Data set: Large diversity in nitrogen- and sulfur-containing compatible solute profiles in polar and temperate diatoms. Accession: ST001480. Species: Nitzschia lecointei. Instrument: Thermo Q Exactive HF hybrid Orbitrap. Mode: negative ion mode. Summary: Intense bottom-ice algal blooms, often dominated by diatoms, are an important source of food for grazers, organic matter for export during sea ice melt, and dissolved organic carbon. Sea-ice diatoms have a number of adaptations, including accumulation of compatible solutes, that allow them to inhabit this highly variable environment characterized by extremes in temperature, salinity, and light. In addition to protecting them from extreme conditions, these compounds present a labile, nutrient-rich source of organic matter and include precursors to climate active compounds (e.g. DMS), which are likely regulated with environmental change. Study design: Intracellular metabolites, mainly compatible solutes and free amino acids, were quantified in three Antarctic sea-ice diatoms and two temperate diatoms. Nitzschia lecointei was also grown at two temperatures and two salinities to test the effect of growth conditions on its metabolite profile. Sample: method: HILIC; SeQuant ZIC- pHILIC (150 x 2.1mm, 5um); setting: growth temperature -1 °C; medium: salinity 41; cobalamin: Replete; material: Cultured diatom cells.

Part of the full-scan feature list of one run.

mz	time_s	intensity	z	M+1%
114.935	345	6.6e5	-	-
227.468	345	1.2e5	-	-
169.098	345	9.5e4	-	-
91.021	345	8.9e4	-	-
80.011	345	8.7e4	-	-
214.080	346	1.7e5	-	-
283.638	346	8.9e4	-	-
132.056	347	6.7e5	-	-
92.024	347	6.3e5	-	-
145.051	347	5.1e5	-	-
68.013	347	5.0e5	-	-
120.056	347	4.6e5	-	-
82.029	347	3.7e5	-	-
121.051	347	3.4e5	-	-
171.067	347	3.1e5	-	-
110.035	347	2.7e5	-	-
111.055	347	2.5e5	-	-
134.035	347	2.2e5	-	-
107.024	347	2.1e5	-	-
150.066	347	2.0e5	-	-
99.019	347	1.8e5	-	-
227.464	348	1.9e5	-	-
171.138	348	1.8e5	-	-
72.992	348	1.2e5	-	-
239.140	349	9.2e4	-	-
164.035	350	9.9e4	-	-
64.000	351	1.3e5	-	-
96.008	352	9.4e4	-	-
146.024	353	1.3e5	-	-
114.935	354	6.1e5	-	-
150.016	354	1.3e5	-	-
88.003	354	1.1e5	-	-
214.080	355	1.8e5	-	-
118.050	355	1.2e5	-	-
60.957	356	2.1e5	-	-
61.011	356	1.1e5	-	-
84.008	357	1.2e5	-	-
61.002	358	4.5e5	-	-
254.882	358	2.0e5	-	-
252.884	359	1.5e5	-	-
